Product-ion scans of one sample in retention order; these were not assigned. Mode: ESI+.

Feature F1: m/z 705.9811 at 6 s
644.009 100
705.978 43
602.033 31
645.018 13
582.018 11
685.975 10
84.960 5

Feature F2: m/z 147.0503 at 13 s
84.960 100
86.992 22
68.982 17
105.003 11
102.969 6
69.984 5
88.954 5
123.012 5
107.000 4
88.990 4
99.030 3
87.994 3
85.963 3
96.988 3
135.051 3
101.026 2
70.980 2
120.982 2

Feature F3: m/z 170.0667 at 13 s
84.960 100
86.993 67
68.982 57
105.004 39
128.019 24
110.009 18
87.994 13
70.980 12
117.039 11
96.988 11
88.991 11
99.028 11
123.014 10
82.013 10
69.983 9
100.025 6
135.050 5
146.029 5

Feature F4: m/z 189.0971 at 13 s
84.960 100
86.993 33
68.982 23
105.003 19
117.039 7
88.991 6
87.993 6
99.030 5
102.970 5
96.988 5
70.980 5
127.024 5
145.035 5
69.984 4
123.014 4
135.050 4
107.002 3
147.050 3

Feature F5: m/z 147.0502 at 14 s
84.960 100
68.982 18
105.003 17
86.992 15
102.970 9
96.988 6
88.953 5
69.983 5
105.949 4
123.958 4
88.993 3
117.041 3
133.981 3
123.015 3
142.987 3
119.039 2
87.938 2
99.028 2

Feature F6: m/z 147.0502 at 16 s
84.960 100
105.005 17
86.992 14
68.983 12
88.952 11
134.944 8
86.093 7
106.966 7
102.972 7
133.981 7
85.963 6
141.969 5

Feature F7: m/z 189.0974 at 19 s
84.959 100
86.993 29
68.982 16
142.989 10
150.974 8
105.003 7
141.967 7
102.968 6
132.965 5
136.918 5
105.949 5
69.983 4
123.013 4
106.999 4
134.942 4
87.937 4

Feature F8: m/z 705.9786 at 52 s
644.008 100
705.976 44
602.030 14
645.015 13
685.972 8
518.003 5

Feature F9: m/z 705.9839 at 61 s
644.012 100
705.979 44
602.026 20
645.020 12
685.979 10
84.911 5

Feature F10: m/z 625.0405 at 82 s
622.029 100
623.032 19
540.006 11
477.990 4
558.018 3
393.970 2
475.993 2

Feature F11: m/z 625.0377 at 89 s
622.029 100
623.031 18
540.006 14
477.990 5
558.018 4
393.972 3
475.996 3
455.988 2

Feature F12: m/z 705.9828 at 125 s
644.013 100
705.975 42
602.021 30
582.021 14
645.011 13
685.964 8
84.959 7
703.987 5

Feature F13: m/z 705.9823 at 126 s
644.010 100
705.983 62
602.021 34
645.022 12
517.748 6
582.024 6
685.982 6

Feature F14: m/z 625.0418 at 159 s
622.029 100
623.031 19
540.007 12
477.990 5
558.017 4
475.993 3
393.973 3
413.978 2

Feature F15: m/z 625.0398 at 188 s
622.029 100
623.032 17
540.006 13
477.991 5
558.018 4
475.994 3
393.972 2
455.988 2

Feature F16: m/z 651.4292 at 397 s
651.427 100
152.891 2

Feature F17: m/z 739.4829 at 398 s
739.482 100
737.515 2

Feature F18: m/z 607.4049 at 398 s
607.402 100

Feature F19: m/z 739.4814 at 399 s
739.479 100
737.495 5
343.129 3
693.265 3

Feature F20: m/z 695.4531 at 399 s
695.453 100
693.023 4

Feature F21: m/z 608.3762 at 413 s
608.373 100
177.112 6

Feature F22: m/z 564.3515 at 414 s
564.349 100
561.337 4
89.062 4

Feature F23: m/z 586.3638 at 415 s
586.362 100
133.086 5

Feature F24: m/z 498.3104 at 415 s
498.310 100
89.059 7
495.298 7
495.809 6

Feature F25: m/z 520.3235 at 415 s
520.323 100
517.312 6
518.320 5
517.812 5

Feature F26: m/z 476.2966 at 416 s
476.295 100
405.164 10
423.178 10
473.285 8
351.132 6
473.775 6
387.150 5
124.078 4

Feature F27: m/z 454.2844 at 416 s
454.283 100
133.088 8
451.281 8
387.148 7
89.060 7
452.269 6

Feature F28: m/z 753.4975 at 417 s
753.498 100

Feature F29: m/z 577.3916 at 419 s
577.392 100

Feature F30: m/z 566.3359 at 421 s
566.335 100
357.151 4

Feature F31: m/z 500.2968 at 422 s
500.296 100
497.785 5
497.285 4
121.064 4
133.086 3
405.160 3
233.191 2
80.053 2
463.255 2
498.293 2
93.072 2
371.160 2

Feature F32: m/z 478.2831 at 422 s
478.283 100
475.277 9
357.151 5
475.775 4
423.168 4
406.174 4
405.163 3
424.177 3
89.062 3
121.064 3
476.285 3
407.170 2
233.192 2
271.159 2
391.142 2
352.130 2
251.085 2
370.146 2

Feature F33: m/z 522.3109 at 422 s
522.309 100
519.295 7
520.312 4
184.071 3
519.813 2
233.189 2
405.163 2

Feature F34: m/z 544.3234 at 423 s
544.325 100
357.152 10
542.327 5
133.085 5

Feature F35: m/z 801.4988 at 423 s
801.498 100
357.152 1

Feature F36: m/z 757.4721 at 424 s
757.472 100
357.146 1

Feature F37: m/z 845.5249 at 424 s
845.525 100

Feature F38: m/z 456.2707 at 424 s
456.270 100
453.765 13
453.258 11
409.157 6
121.063 5
357.139 5
233.188 5
406.164 5
375.205 4
331.168 4
454.269 4
89.061 4

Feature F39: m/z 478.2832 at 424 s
478.283 100
406.165 21
405.163 20
351.133 16
423.172 15
357.146 13
369.144 13
352.131 12
424.175 11
407.166 8
475.778 7
475.273 6
89.060 5
387.160 5
199.093 5
423.131 5
388.152 4
233.199 4

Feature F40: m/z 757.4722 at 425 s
757.472 100
357.148 1

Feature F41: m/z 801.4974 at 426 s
801.500 100
357.147 5
761.253 1

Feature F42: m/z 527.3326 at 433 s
527.331 100
357.151 12
524.837 7

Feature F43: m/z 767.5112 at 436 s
767.513 100
765.437 2

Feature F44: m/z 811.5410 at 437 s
811.539 100
371.160 4

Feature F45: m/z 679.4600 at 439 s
679.461 100
371.159 2
600.984 2

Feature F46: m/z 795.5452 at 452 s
795.543 100
371.160 7
731.331 3

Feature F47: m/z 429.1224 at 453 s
371.165 100
372.167 19
389.173 7

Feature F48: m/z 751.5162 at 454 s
751.517 100
371.159 3

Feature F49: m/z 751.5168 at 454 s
751.517 100
371.165 4

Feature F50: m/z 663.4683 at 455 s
663.465 100
371.160 4

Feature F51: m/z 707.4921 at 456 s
707.493 100
371.165 5

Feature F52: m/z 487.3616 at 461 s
487.360 100
371.164 14
419.181 5
383.165 4
401.162 4
372.172 3

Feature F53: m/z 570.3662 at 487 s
570.365 100

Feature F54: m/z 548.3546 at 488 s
548.354 100
548.854 63

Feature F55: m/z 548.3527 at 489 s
548.355 100
548.794 5
548.303 4

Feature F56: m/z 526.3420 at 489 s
526.341 100
385.176 4

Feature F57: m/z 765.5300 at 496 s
765.533 100

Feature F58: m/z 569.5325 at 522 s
569.533 100
551.525 10
317.253 8
552.530 5
553.512 4
318.257 4
117.035 4
295.282 4
331.301 3
131.089 3
147.086 3
313.296 3
77.005 3

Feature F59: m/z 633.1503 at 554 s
633.149 100
357.068 4
355.066 3
223.064 3
356.071 2
285.011 2
360.029 2
358.067 2
301.061 2
287.003 1
299.062 1
283.044 1
361.026 1
302.060 1
286.012 1
149.041 1

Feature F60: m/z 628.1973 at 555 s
355.071 100
223.062 61
299.062 52
285.011 45
356.072 39
371.102 33
225.044 29
357.067 20
224.064 20
300.065 17
267.002 15
286.012 15
625.034 14
167.055 14
359.025 13
281.048 12
341.018 12
73.047 11

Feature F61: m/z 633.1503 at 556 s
633.150 100
357.066 4
224.068 4
356.071 3
373.096 3
225.056 2
287.004 2
223.065 2
299.064 2
355.067 2
360.029 2
285.006 2
226.041 2

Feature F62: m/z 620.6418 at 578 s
540.006 100
477.990 37
558.016 32
393.972 21
475.993 20
455.988 17
415.974 15
413.976 12
541.010 11
331.955 10
351.959 7
478.991 6
289.944 6
457.981 5
269.937 5
395.969 5
125.992 4
353.954 4

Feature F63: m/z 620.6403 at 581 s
540.007 100
477.990 34
558.016 30
475.993 25
455.989 20
393.970 19
413.977 14
541.010 14
415.974 12
331.955 11
351.962 9
289.947 6
457.983 5
269.939 5
353.956 5
290.927 4
333.951 4
478.990 4

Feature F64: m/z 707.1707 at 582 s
707.169 100
225.046 3
361.028 2
431.093 2
301.054 2
285.007 2
359.025 2
357.074 2

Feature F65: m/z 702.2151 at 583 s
355.070 100
299.061 44
223.063 37
371.099 25
356.071 24
285.010 22
359.030 20
341.023 19
357.067 15
429.089 14
225.045 11
281.050 11
224.064 10
430.086 10
360.032 9
431.085 9
373.087 7
207.030 7

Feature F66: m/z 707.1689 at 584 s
707.169 100
357.066 3
355.073 2
373.101 2
359.031 2
361.025 2
356.072 2
225.052 2
223.064 2
299.066 1
300.068 1
301.060 1
282.050 1
167.058 1
431.091 1
285.007 1
283.046 1
430.090 1

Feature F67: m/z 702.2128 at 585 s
355.070 100
299.061 39
223.065 39
356.071 33
341.017 28
359.029 24
371.101 24
285.013 22
357.074 21
281.053 21
224.064 15
266.999 13
445.123 13
167.057 11
429.094 10
360.030 10
297.081 9
149.046 9

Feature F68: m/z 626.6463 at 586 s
623.032 100
624.035 72
541.008 12
625.039 7
542.013 7
559.026 6
331.956 5
479.001 5
477.997 5
284.819 5
190.901 5
394.975 4
540.008 4
456.993 4
271.934 4
622.029 3
332.960 3
184.886 3

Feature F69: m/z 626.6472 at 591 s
623.034 100
624.035 80
541.011 18
559.016 11
542.004 7
625.032 7
190.903 7
622.031 6
478.001 5
394.972 5
125.991 5
457.995 4
289.947 4
414.980 4
291.940 4
560.023 4
475.993 4
477.004 4

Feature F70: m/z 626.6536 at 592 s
623.032 100
624.033 89
541.002 17
625.040 9
542.011 8
190.902 8
477.998 6
559.020 6
539.998 6
476.995 5
478.990 5
332.958 5
269.944 5
353.951 4
413.980 4
479.993 4
622.037 4
188.905 3

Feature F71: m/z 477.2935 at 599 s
253.043 100
309.105 47
365.168 22
310.108 15
254.046 14
147.118 7
271.047 6
91.055 6
137.011 5
171.014 5
121.015 3
307.103 3
366.171 3
153.071 3
421.235 3
461.260 3
251.047 3
153.002 3

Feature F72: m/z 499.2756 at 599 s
499.277 100
162.904 10
284.816 9
497.380 6
121.012 5

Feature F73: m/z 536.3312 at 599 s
282.279 100
365.167 92
309.106 86
253.043 61
499.273 22
366.168 22
283.285 19
310.111 18
281.295 17
299.304 17
421.228 16
383.172 8
422.236 8
300.312 6
271.053 6
318.797 5
254.049 5
327.120 4

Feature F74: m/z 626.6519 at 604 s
623.031 100
624.033 81
541.009 18
625.035 10
540.007 7
542.007 7
622.033 7
477.988 6
478.987 6
479.992 4
190.902 4
394.980 4
289.946 4
415.968 4
476.997 4
559.018 4
395.966 3
311.946 3

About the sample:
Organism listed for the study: Acinonyx jubatus
Instrument: maXis
This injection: material: Irrigation water; method: C18 positive ESI maXis
Dataset: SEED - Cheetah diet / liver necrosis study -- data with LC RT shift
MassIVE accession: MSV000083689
